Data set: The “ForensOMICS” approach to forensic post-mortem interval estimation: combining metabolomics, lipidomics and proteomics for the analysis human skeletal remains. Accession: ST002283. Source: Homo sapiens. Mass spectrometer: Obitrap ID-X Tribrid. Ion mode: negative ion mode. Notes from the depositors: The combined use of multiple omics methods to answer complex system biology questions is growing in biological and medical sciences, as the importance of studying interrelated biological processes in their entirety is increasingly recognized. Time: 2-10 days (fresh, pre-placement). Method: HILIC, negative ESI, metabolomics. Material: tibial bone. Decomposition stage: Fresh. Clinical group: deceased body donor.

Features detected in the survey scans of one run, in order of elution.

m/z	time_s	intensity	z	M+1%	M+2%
627.463	453	4.4e4	-	-	-
1060.730	453	4.2e4	-	-	-
1013.724	453	4.2e4	-	-	-
869.597	453	1.2e5	1	64	-
837.501	453	1.1e5	1	50	-
851.658	453	7.9e4	-	-	-
895.611	453	6.5e4	1	59	-
845.532	453	6.2e4	-	-	-
509.350	453	6.2e4	-	-	-
929.706	453	6.0e4	-	-	-
765.504	453	4.6e4	-	-	-
835.591	454	1.6e5	1	55	-
843.518	454	1.2e5	1	42	-
369.239	454	1.2e5	-	-	-
905.489	454	5.8e4	-	-	-
911.506	454	5.0e4	-	-	-
776.957	455	8.7e4	2	85	-
1039.817	455	7.8e4	1	61	-
631.539	455	6.0e4	-	-	-
570.508	455	5.3e4	-	-	-
600.500	455	4.2e4	-	-	-
445.258	455	1.1e5	1	39	-
743.521	455	1.1e5	1	41	-
916.655	455	7.6e4	-	-	-
675.388	455	7.1e4	1	67	-
944.684	455	7.0e4	-	-	-
1153.905	455	6.9e4	1	95	72
1011.762	455	6.3e4	-	-	-
606.322	455	5.4e4	-	-	-
1034.791	455	5.0e4	-	-	-
772.375	455	4.7e4	-	-	-
1091.238	455	4.6e4	-	-	-
865.532	456	2.4e5	1	50	-
771.551	456	2.4e5	1	50	52
889.675	456	1.7e5	1	56	-
1067.848	456	1.7e5	1	69	29
451.309	456	1.5e5	-	-	-
394.261	456	1.5e5	1	19	-
1181.933	456	1.5e5	1	74	38
822.651	456	1.4e5	-	-	-
939.536	456	9.7e4	-	-	-
720.408	456	6.8e4	-	-	-
563.502	456	6.8e4	-	-	-
833.545	456	6.7e4	-	-	-
1139.888	456	6.6e4	-	-	-
852.662	456	5.8e4	-	-	-
650.367	456	5.7e4	-	-	-
1118.258	456	5.6e4	-	-	-
820.597	456	5.5e4	-	-	-
930.709	456	5.5e4	-	-	-
1011.707	456	4.8e4	-	-	-
1116.257	456	4.3e4	1	69	-
933.520	456	1.2e5	-	-	-
793.535	456	9.0e4	-	-	-
368.245	456	7.0e4	-	-	-
1034.711	456	6.2e4	1	93	-
841.575	456	5.6e4	-	-	-
649.371	456	5.3e4	-	-	-
849.561	456	4.7e4	-	-	-
1007.524	456	4.3e4	-	-	-
780.567	457	1.9e5	-	-	-
869.534	457	8.2e4	1	41	-
1001.506	457	6.1e4	-	-	-
863.517	457	5.9e4	-	-	-
770.539	457	5.8e4	-	-	-
928.671	457	5.7e4	-	-	-
920.625	457	5.5e4	-	-	-
809.572	457	1.3e5	1	63	-
695.544	457	9.7e4	1	51	-
921.627	457	8.3e4	1	63	31
769.537	457	6.3e4	-	-	-
653.478	457	5.5e4	-	-	-
811.591	458	1.2e5	1	48	-
926.681	458	6.2e4	-	-	-
875.575	458	5.0e4	-	-	-
861.605	458	4.9e4	-	-	-
866.678	458	4.4e4	-	-	-
861.519	458	4.3e4	-	-	-
766.536	459	2.6e5	1	54	16
959.535	459	1.3e5	1	95	-
927.672	459	8.2e4	-	-	-
865.581	459	6.6e4	1	68	-
859.561	459	6.3e4	-	-	-
891.548	459	2.5e5	1	47	18
966.560	459	1.4e5	1	37	-
1093.864	459	1.4e5	1	91	48
820.556	459	1.1e5	-	-	-
946.642	459	7.3e4	1	56	-
1027.522	459	7.0e4	1	95	-
1166.906	459	5.8e4	-	-	-
1061.739	459	5.1e4	-	-	-
1165.904	459	4.9e4	-	-	-
861.677	459	4.7e4	-	-	-
888.542	459	4.5e4	-	-	-
1034.546	459	4.3e4	-	-	-
865.674	460	9.0e4	-	-	-
1041.776	460	8.8e4	-	-	-
887.537	460	4.4e4	-	-	-
755.685	460	4.4e4	-	-	-
934.704	461	2.2e5	-	-	-
566.513	461	1.5e5	1	48	-
792.572	461	1.4e5	-	-	-
885.661	461	1.2e5	1	73	-
648.368	461	1.2e5	-	-	-
859.663	461	1.1e5	-	-	-
965.551	461	1.0e5	-	-	-
887.619	461	8.9e4	1	67	-
833.574	461	8.0e4	1	77	-
821.572	461	6.7e4	-	-	-
590.490	461	6.6e4	-	-	-
857.603	461	5.9e4	-	-	-
901.638	461	5.8e4	1	77	-
1001.682	461	5.3e4	1	71	-
860.563	461	4.8e4	-	-	-
1019.693	461	4.2e4	-	-	-
580.493	461	1.5e5	1	38	-
834.614	461	1.3e5	-	-	-
871.669	461	8.5e4	-	-	-
1067.793	461	7.4e4	-	-	-
699.492	462	8.4e4	-	-	-
1042.780	462	8.0e4	-	-	-
960.719	462	1.5e5	-	-	-
626.534	462	1.5e5	-	-	-
616.429	462	1.3e5	-	-	-
768.572	462	4.6e4	-	-	-
579.548	462	4.5e4	-	-	-
813.622	463	1.7e5	1	51	-
677.520	463	1.3e5	-	-	-
640.466	463	5.2e4	-	-	-
914.638	463	4.6e4	-	-	-
712.466	464	1.6e5	1	40	-
694.491	464	1.3e5	1	38	-
718.483	464	6.0e4	-	-	-
941.662	464	5.3e4	1	85	-
596.489	464	4.7e4	-	-	-
840.569	464	4.4e4	-	-	-
1033.708	464	4.2e4	-	-	-
959.715	464	2.4e5	-	-	-
648.486	464	1.9e5	1	45	-
785.590	464	1.3e5	1	60	-
830.685	464	1.2e5	1	52	-
634.472	464	1.1e5	1	53	-
618.427	464	1.0e5	1	51	-
690.532	464	1.0e5	-	-	-
700.492	464	7.3e4	-	-	-
1033.787	464	7.0e4	-	-	-
734.523	464	6.7e4	-	-	-
627.537	464	5.7e4	-	-	-
617.431	464	5.5e4	-	-	-
1068.796	464	4.5e4	-	-	-
537.505	465	1.8e5	1	20	-
772.592	465	1.3e5	-	-	-
595.485	465	1.1e5	-	-	-
913.585	465	6.0e4	-	-	-
520.909	465	5.6e4	-	-	-
1031.774	465	5.2e4	-	-	-
845.598	466	2.5e5	1	56	25
695.544	466	2.1e5	1	48	-
823.589	466	1.8e5	1	77	-
1025.782	466	1.3e5	1	62	-
825.605	466	6.4e4	-	-	-
612.518	466	5.0e4	-	-	-
909.703	466	4.6e4	-	-	-
1015.745	466	4.3e4	-	-	-
889.674	467	2.6e5	1	59	29
961.730	467	2.3e5	1	49	-
849.606	467	1.6e5	1	64	-
907.566	467	5.4e4	-	-	-
679.494	467	4.8e4	-	-	-
887.662	467	4.6e4	-	-	-
884.648	467	4.4e4	-	-	-
685.423	467	7.3e4	-	-	-
914.686	467	4.2e4	-	-	-
742.537	468	2.2e5	1	46	-
912.681	468	2.0e5	-	-	-
923.581	468	1.0e5	-	-	-
977.721	468	7.8e4	-	-	-
852.663	468	4.3e4	-	-	-
867.652	468	1.1e5	1	58	-
949.656	468	6.4e4	-	-	-
772.374	468	4.8e4	1	54	-
985.550	468	4.2e4	-	-	-
915.690	469	2.2e5	1	63	-
873.668	469	2.0e5	1	48	22
892.694	469	5.1e4	-	-	-
958.705	469	4.4e4	-	-	-
811.591	470	2.3e5	1	54	-
767.566	470	1.7e5	1	56	-
481.329	470	1.7e5	-	-	-
789.546	470	1.4e5	1	51	-
722.501	470	1.4e5	1	51	-
750.542	470	8.0e4	1	48	-
924.587	470	7.7e4	-	-	-
861.606	470	7.0e4	1	53	-
917.563	470	6.7e4	1	62	-
676.391	470	4.2e4	-	-	-
508.348	470	1.6e5	-	-	-
792.572	470	1.6e5	-	-	-
394.261	470	1.3e5	1	23	-
769.579	470	8.4e4	1	46	-
1051.798	471	1.2e5	1	68	-
835.615	471	1.2e5	-	-	-
978.728	471	7.0e4	-	-	-
701.510	471	6.7e4	-	-	-
993.683	471	5.6e4	-	-	-
647.535	471	4.7e4	1	43	-
633.341	471	4.4e4	-	-	-
762.561	471	2.5e5	-	-	-
953.688	471	2.2e5	1	64	-
793.578	471	1.6e5	1	47	-
1031.697	471	1.4e5	1	62	-
755.565	471	1.3e5	1	55	-
809.647	471	1.2e5	1	65	-
369.239	471	1.1e5	-	-	-
815.562	471	8.1e4	-	-	-
519.389	471	6.9e4	-	-	-
777.547	471	6.3e4	1	65	-
560.347	471	6.1e4	-	-	-
1005.677	471	4.7e4	-	-	-
816.630	471	4.6e4	-	-	-
857.604	472	1.6e5	1	43	-
829.641	472	8.1e4	1	46	42
708.612	472	7.8e4	1	45	-
956.696	472	5.6e4	-	-	-
794.620	472	4.4e4	-	-	-
609.434	472	4.3e4	-	-	-
795.595	472	1.9e5	1	54	21
607.456	472	1.3e5	1	49	-
890.640	472	1.1e5	-	-	-
827.578	472	5.6e4	1	79	-
731.581	472	5.1e4	-	-	-
880.659	472	4.3e4	-	-	-
835.662	473	2.4e5	1	70	16
790.615	473	2.2e5	-	-	-
807.630	473	1.6e5	1	45	-
865.675	473	8.6e4	-	-	-
1009.788	473	8.4e4	-	-	-
893.630	473	5.3e4	1	80	-
1181.936	473	4.9e4	1	60	-
818.587	474	2.1e5	1	49	17
545.455	474	1.9e5	1	47	-
788.577	474	9.4e4	-	-	-
771.552	474	6.7e4	1	55	55
1067.849	474	5.1e4	1	64	41
979.706	474	2.1e5	1	77	-
933.520	474	6.6e4	1	44	-
517.298	474	4.8e4	-	-	-
871.550	475	1.2e5	1	50	-
906.709	475	1.1e5	-	-	-
865.532	475	8.5e4	1	51	-
1010.792	475	6.5e4	-	-	-
906.630	475	4.7e4	-	-	-
939.536	475	4.7e4	1	67	-
862.677	475	4.6e4	-	-	-
816.569	475	4.2e4	-	-	-
604.456	475	1.6e5	1	45	-
1057.713	475	8.6e4	-	-	-
1059.723	475	5.2e4	-	-	-
623.450	476	1.5e5	1	46	-
356.279	476	1.3e5	1	21	-
531.440	477	4.5e4	-	-	-
905.705	478	1.7e5	-	-	-
610.503	478	7.3e4	1	40	-
833.568	478	5.9e4	-	-	-
1036.807	478	8.1e4	-	-	-
436.875	478	4.2e4	-	-	-
832.565	479	1.2e5	-	-	-
653.534	479	5.1e4	1	58	-
667.550	479	4.2e4	-	-	-
858.580	480	1.4e5	1	59	-
695.544	480	1.2e5	1	51	-
780.564	480	6.4e4	-	-	-
916.654	480	6.0e4	-	-	-
755.564	480	5.3e4	-	-	-
613.514	480	4.5e4	-	-	-
815.629	480	9.5e4	-	-	-
586.495	480	7.4e4	1	38	-
783.560	480	7.1e4	1	45	-
769.545	480	5.9e4	1	49	-
607.456	481	2.1e5	-	-	-
840.611	481	5.8e4	-	-	-
904.694	481	5.6e4	-	-	-
471.382	481	4.7e4	-	-	-
1176.759	481	4.6e4	1	49	-
929.672	481	4.2e4	-	-	-
652.511	482	2.0e5	1	41	-
623.534	482	1.3e5	1	35	-
1019.698	482	6.8e4	-	-	-
678.532	482	6.4e4	-	-	-
1045.714	482	5.8e4	-	-	-
571.495	483	2.0e5	1	28	26
721.560	483	2.0e5	-	-	-
642.376	483	1.7e5	-	-	-
959.678	483	1.4e5	-	-	-
598.514	483	1.3e5	1	38	-
679.549	483	1.1e5	1	55	-
608.456	483	9.9e4	1	30	-
954.703	483	8.9e4	-	-	-
695.501	483	8.4e4	1	65	-
693.565	483	7.8e4	1	45	-
1058.716	483	5.7e4	-	-	-
880.614	483	4.8e4	-	-	-
994.686	483	4.6e4	-	-	-
810.615	483	4.6e4	-	-	-
1150.743	483	4.6e4	1	46	-
625.451	483	4.2e4	-	-	-
769.581	483	1.8e5	1	54	-
795.559	483	1.7e5	1	68	-
816.610	483	1.1e5	1	72	-
903.690	483	8.9e4	-	-	-
1073.818	483	4.4e4	-	-	-
951.668	484	6.3e4	1	77	-
925.652	484	4.9e4	-	-	-
463.326	484	4.7e4	-	-	-
818.530	484	4.3e4	-	-	-
591.461	484	2.6e5	1	33	-
933.661	484	1.4e5	1	76	-
953.703	484	1.4e5	-	-	-
581.432	484	1.3e5	1	44	32
1035.803	484	1.1e5	-	-	-
791.562	484	6.2e4	-	-	-
978.728	484	5.0e4	-	-	-
628.549	484	4.7e4	-	-	-
753.546	485	9.7e4	-	-	-
814.625	485	6.3e4	-	-	-
705.438	485	4.6e4	1	60	-
977.722	485	4.6e4	-	-	-
877.552	485	4.2e4	1	67	-
807.596	486	2.1e5	1	53	-
943.723	486	1.7e5	1	57	-
829.579	486	1.4e5	-	-	-
823.590	486	7.6e4	1	74	-
897.567	486	4.5e4	-	-	-
835.664	486	1.4e5	1	68	-
1016.707	486	6.7e4	-	-	-
1195.951	486	6.0e4	1	86	-
862.677	486	5.7e4	-	-	-
880.552	486	5.6e4	-	-	-
1007.695	487	7.6e4	-	-	-
1081.864	487	6.3e4	1	80	-
1007.774	487	5.3e4	-	-	-
1042.722	487	4.6e4	-	-	-
835.588	487	4.2e4	-	-	-
797.603	487	1.4e5	-	-	-
885.565	487	1.2e5	1	48	-
929.682	487	1.1e5	-	-	-
947.536	487	5.9e4	-	-	-
836.592	487	4.8e4	-	-	-
960.680	488	1.1e5	-	-	-
384.933	488	1.0e5	-	-	-
482.331	488	6.2e4	-	-	-
1164.257	488	4.3e4	1	116	66
650.866	488	4.2e4	-	-	-
582.508	488	8.0e4	-	-	-
811.586	489	2.5e5	1	64	-
909.661	490	1.8e5	1	71	-
446.904	490	1.7e5	-	-	-
903.652	490	1.2e5	1	42	-
911.581	490	8.3e4	-	-	-
722.564	490	7.1e4	-	-	-
607.540	490	6.6e4	-	-	-
1107.881	490	5.2e4	-	-	-
635.535	490	4.9e4	-	-	-
644.849	490	4.6e4	-	-	-
755.544	490	4.6e4	-	-	-
710.501	490	1.7e5	1	64	21
844.597	490	1.6e5	1	39	-
942.713	490	1.2e5	-	-	-
823.619	490	1.2e5	1	37	-
664.511	490	1.1e5	1	41	-
778.617	490	1.1e5	-	-	-
452.921	490	9.6e4	-	-	-
907.645	490	9.0e4	1	74	-
576.861	490	6.9e4	-	-	-
368.245	490	6.7e4	-	-	-
483.326	490	5.8e4	-	-	-
905.563	490	5.7e4	-	-	-
849.604	490	5.3e4	-	-	-
368.888	490	5.1e4	-	-	-
892.695	490	4.9e4	-	-	-
865.592	490	4.3e4	-	-	-
378.916	491	2.5e5	-	-	-
514.891	491	1.3e5	-	-	-
416.282	491	8.6e4	-	-	-
508.874	491	8.5e4	-	-	-
610.539	491	7.1e4	-	-	-
970.747	491	5.6e4	-	-	-
1027.704	491	5.2e4	1	75	-
808.631	491	4.6e4	-	-	-
976.675	491	4.4e4	-	-	-
833.565	491	4.2e4	-	-	-
827.579	491	8.6e4	1	66	-
995.700	491	8.4e4	-	-	-
854.598	491	7.9e4	1	65	-
582.878	491	6.6e4	-	-	-
362.939	491	6.3e4	-	-	-
831.559	491	6.0e4	-	-	-
626.534	491	5.9e4	-	-	-
792.632	491	4.6e4	-	-	-
440.887	492	1.2e5	-	-	-
